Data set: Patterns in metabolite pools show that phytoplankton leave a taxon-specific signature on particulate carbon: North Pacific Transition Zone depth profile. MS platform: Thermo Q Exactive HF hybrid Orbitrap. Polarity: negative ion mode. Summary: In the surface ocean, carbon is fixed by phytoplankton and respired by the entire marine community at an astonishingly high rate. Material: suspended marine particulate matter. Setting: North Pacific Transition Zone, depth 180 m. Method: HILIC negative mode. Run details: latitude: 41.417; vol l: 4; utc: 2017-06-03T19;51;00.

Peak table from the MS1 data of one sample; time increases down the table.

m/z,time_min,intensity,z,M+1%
215.074,3.77,1.1e5,-,-
199.170,3.77,1.0e5,-,-
132.056,3.79,4.2e5,-,-
91.029,3.79,3.4e5,-,-
60.957,3.79,3.0e5,-,-
82.029,3.79,2.7e5,-,-
81.045,3.79,2.5e5,-,-
60.979,3.79,1.7e5,-,-
138.019,3.79,1.5e5,-,-
61.005,3.80,2.8e5,-,-
95.979,3.80,1.4e5,-,-
145.051,3.82,3.4e5,-,-
171.066,3.82,2.0e5,-,-
227.202,3.82,1.6e5,-,-
110.035,3.82,1.4e5,-,-
381.204,3.83,2.6e5,-,-
103.998,3.83,1.1e5,-,-
61.017,3.85,3.6e5,-,-
170.996,3.85,3.0e5,-,-
101.023,3.85,1.7e5,-,-
112.985,3.88,1.8e5,-,-
256.237,3.90,2.0e5,-,-
98.966,3.93,2.4e5,-,-
239.140,3.93,2.3e5,-,-
213.073,3.93,1.4e5,-,-
89.023,3.93,1.4e5,-,-
160.911,3.93,1.2e5,-,-
91.039,3.94,1.5e5,-,-
214.081,3.94,1.0e5,-,-
61.027,3.97,2.6e5,-,-
157.050,3.97,1.9e5,-,-
249.970,4.00,1.6e5,-,-
98.024,4.02,1.4e5,-,-
117.018,4.02,1.0e5,-,-
81.045,4.03,1.6e5,-,-
60.980,4.05,2.2e5,-,-
124.051,4.05,1.8e5,-,-
355.099,4.05,1.7e5,-,-
60.975,4.06,1.8e5,-,-
168.058,4.08,1.1e5,-,-
137.035,4.09,2.3e5,-,-
100.003,4.09,9.0e4,-,-
95.979,4.11,1.0e5,-,-
143.071,4.12,1.2e5,-,-
61.018,4.14,4.2e5,-,-
60.957,4.14,3.1e5,-,-
100.039,4.14,1.4e5,-,-
96.969,4.19,4.5e5,-,-
61.027,4.19,3.5e5,-,-
250.037,4.19,1.8e5,-,-
61.009,4.20,2.4e5,-,-
137.940,4.20,9.1e4,-,-
110.975,4.22,1.4e5,-,-
421.169,4.23,1.1e5,-,-
171.066,4.25,1.7e5,-,-
261.097,4.25,1.5e5,-,-
61.006,4.25,1.3e5,-,-
249.977,4.26,3.9e5,-,-
82.953,4.29,1.4e5,-,-
88.003,4.31,1.3e5,-,-
112.998,4.32,1.5e5,-,-
79.956,4.32,1.3e5,-,-
186.007,4.35,1.7e5,-,-
213.073,4.35,1.3e5,-,-
61.009,4.37,2.1e5,-,-
60.977,4.39,1.7e5,-,-
81.045,4.39,1.5e5,-,-
76.969,4.39,1.3e5,-,-
61.003,4.42,3.7e5,-,-
60.974,4.43,2.3e5,-,-
284.268,4.43,1.7e5,-,-
78.918,4.45,1.5e5,-,-
154.087,4.46,1.5e5,-,-
91.039,4.46,8.3e4,-,-
111.019,4.48,1.1e5,-,-
95.979,4.49,1.2e5,-,-
79.956,4.49,8.5e4,-,-
238.109,4.51,2.0e5,-,-
112.985,4.51,1.4e5,-,-
103.998,4.51,9.8e4,-,-
61.009,4.52,2.0e5,-,-
98.024,4.52,1.2e5,-,-
100.039,4.55,1.1e5,-,-
61.018,4.57,3.9e5,-,-
139.006,4.57,1.2e5,-,-
132.056,4.58,4.1e5,-,-
91.029,4.58,3.8e5,-,-
171.066,4.58,2.3e5,-,-
249.970,4.58,1.4e5,-,-
61.027,4.61,3.3e5,-,-
134.046,4.65,1.9e5,-,-
151.039,4.65,1.1e5,-,-
60.980,4.66,2.5e5,-,-
60.974,4.66,1.9e5,-,-
82.029,4.66,1.7e5,-,-
112.998,4.66,1.1e5,-,-
79.956,4.66,1.0e5,-,-
213.073,4.68,1.2e5,-,-
93.000,4.74,1.8e5,-,-
104.042,4.78,1.0e5,-,-
